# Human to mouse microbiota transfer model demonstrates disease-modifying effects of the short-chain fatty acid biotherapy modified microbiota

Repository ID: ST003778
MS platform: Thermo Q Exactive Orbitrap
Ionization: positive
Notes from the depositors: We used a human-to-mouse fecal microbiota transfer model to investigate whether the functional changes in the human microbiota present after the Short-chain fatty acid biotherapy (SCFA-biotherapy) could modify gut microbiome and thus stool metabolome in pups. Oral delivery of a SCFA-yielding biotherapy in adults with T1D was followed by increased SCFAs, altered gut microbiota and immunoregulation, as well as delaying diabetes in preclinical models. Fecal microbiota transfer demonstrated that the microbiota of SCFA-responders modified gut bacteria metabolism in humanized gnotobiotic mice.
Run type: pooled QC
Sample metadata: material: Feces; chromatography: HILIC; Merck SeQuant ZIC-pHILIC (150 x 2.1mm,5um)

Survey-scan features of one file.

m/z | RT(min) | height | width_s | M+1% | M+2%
812.6731 | 3.52 | 1.3e6 | 62 | - | -
818.6585 | 3.52 | 1.2e6 | 6 | - | -
87.8467 | 3.52 | 8.6e5 | 8 | - | -
661.0846 | 3.54 | 1.4e6 | 4 | - | -
784.5093 | 3.54 | 8.1e5 | 5 | - | -
678.5104 | 3.54 | 8.0e5 | 12 | - | -
671.4250 | 3.55 | 1.2e6 | 5 | - | -
620.3937 | 3.55 | 1.2e6 | 16 | - | -
276.7284 | 3.55 | 9.6e5 | 12 | - | -
87.2873 | 3.55 | 9.6e5 | 16 | - | -
817.7115 | 3.55 | 9.5e5 | 15 | - | -
576.4117 | 3.57 | 1.2e6 | 19 | - | -
651.3001 | 3.57 | 8.0e5 | 10 | - | -
90.5206 | 3.57 | 5.7e5 | 14 | - | -
619.0942 | 3.58 | 1.4e6 | 5 | - | -
223.0643 | 3.58 | 1.3e6 | 14 | - | -
706.5920 | 3.58 | 1.1e6 | 41 | - | -
616.2105 | 3.58 | 9.6e5 | 5 | - | -
184.0676 | 3.58 | 8.4e5 | 62 | - | -
640.7061 | 3.60 | 1.5e6 | 14 | - | -
636.4043 | 3.60 | 1.5e6 | 7 | - | -
645.3092 | 3.60 | 1.3e6 | 21 | - | -
760.8112 | 3.60 | 1.2e6 | 6 | - | -
803.6326 | 3.60 | 1.1e6 | 14 | - | -
654.2141 | 3.61 | 1.5e6 | 7 | - | -
760.3992 | 3.61 | 1.3e6 | 5 | - | -
89.8426 | 3.61 | 1.0e6 | 8 | - | -
733.6182 | 3.61 | 6.6e5 | 13 | - | -
654.0143 | 3.61 | 5.2e5 | 13 | - | -
421.1869 | 3.63 | 1.4e6 | 40 | - | -
608.2965 | 3.63 | 1.0e6 | 9 | - | -
800.6188 | 3.63 | 8.7e5 | 10 | - | -
90.4083 | 3.63 | 6.5e5 | 11 | - | -
729.5890 | 3.64 | 1.3e6 | 47 | - | -
90.0662 | 3.64 | 1.0e6 | 7 | - | -
787.5288 | 3.64 | 8.6e5 | 8 | - | -
87.8466 | 3.64 | 7.8e5 | 4 | - | -
465.1469 | 3.64 | 6.9e5 | 6 | - | -
86.1780 | 3.64 | 5.9e5 | 20 | - | -
447.3850 | 3.64 | 5.9e5 | 7 | - | -
644.4138 | 3.64 | 5.8e5 | 7 | - | -
640.9074 | 3.66 | 1.5e6 | 22 | - | -
604.2956 | 3.66 | 1.0e6 | 8 | - | -
757.6202 | 3.66 | 6.5e5 | 11 | - | -
248.2307 | 3.66 | 5.8e5 | 11 | - | -
605.6856 | 3.67 | 1.4e6 | 13 | - | -
705.5258 | 3.69 | 1.3e6 | 58 | - | -
645.4095 | 3.69 | 1.3e6 | 5 | - | -
616.3023 | 3.69 | 8.6e5 | 6 | - | -
92.0426 | 3.69 | 6.0e5 | 53 | - | -
631.9012 | 3.69 | 6.0e5 | 8 | - | -
809.6582 | 3.69 | 5.0e5 | 7 | - | -
86.9520 | 3.70 | 1.4e6 | 13 | - | -
135.1171 | 3.70 | 1.2e6 | 26 | - | -
650.4399 | 3.70 | 1.1e6 | 36 | - | -
620.3043 | 3.70 | 1.0e6 | 15 | - | -
90.0665 | 3.70 | 9.4e5 | 9 | - | -
193.6009 | 3.70 | 9.4e5 | 54 | - | -
304.2488 | 3.70 | 8.2e5 | 11 | - | -
708.5441 | 3.70 | 7.8e5 | 7 | - | -
601.0812 | 3.70 | 5.5e5 | 9 | - | -
778.5856 | 3.72 | 8.0e5 | 12 | - | -
90.4091 | 3.72 | 7.0e5 | 32 | - | -
664.4608 | 3.72 | 6.9e5 | 15 | - | -
817.6495 | 3.73 | 1.0e6 | 24 | - | -
89.8425 | 3.73 | 8.3e5 | 8 | - | -
233.1753 | 3.75 | 1.5e6 | 22 | - | -
614.4906 | 3.75 | 1.2e6 | 5 | - | -
760.3556 | 3.75 | 1.1e6 | 12 | - | -
799.6702 | 3.75 | 8.3e5 | 13 | - | -
87.2872 | 3.75 | 7.8e5 | 9 | - | -
620.4376 | 3.75 | 6.3e5 | 5 | - | -
86.7277 | 3.75 | 4.5e5 | 12 | - | -
618.9937 | 3.76 | 1.2e6 | 10 | - | -
524.2994 | 3.76 | 1.1e6 | 20 | - | -
765.6068 | 3.76 | 7.3e5 | 9 | - | -
332.1198 | 3.76 | 5.0e5 | 16 | - | -
264.2538 | 3.78 | 1.4e6 | 26 | - | -
662.5716 | 3.78 | 1.4e6 | 60 | - | -
87.8468 | 3.78 | 7.6e5 | 13 | - | -
276.2174 | 3.78 | 6.8e5 | 5 | - | -
645.2101 | 3.80 | 1.2e6 | 7 | - | -
800.6147 | 3.80 | 8.8e5 | 7 | - | -
632.4018 | 3.81 | 1.5e6 | 5 | - | -
656.3059 | 3.81 | 1.3e6 | 15 | - | -
609.9878 | 3.81 | 8.4e5 | 6 | - | -
455.3509 | 3.81 | 6.4e5 | 34 | - | -
765.5307 | 3.83 | 8.1e5 | 9 | - | -
733.6204 | 3.83 | 6.9e5 | 5 | - | -
259.1904 | 3.83 | 5.6e5 | 6 | - | -
592.4746 | 3.84 | 1.2e6 | 11 | - | -
632.5258 | 3.84 | 9.2e5 | 40 | - | -
603.5349 | 3.84 | 8.3e5 | 6 | - | -
797.5896 | 3.84 | 6.9e5 | 5 | - | -
251.1858 | 3.86 | 1.1e6 | 28 | - | -
250.2020 | 3.86 | 8.3e5 | 13 | - | -
249.1854 | 3.86 | 5.3e5 | 17 | - | -
208.0974 | 3.87 | 1.1e6 | 26 | - | -
838.5566 | 3.87 | 9.8e5 | 57 | - | -
268.2123 | 3.87 | 9.4e5 | 25 | - | -
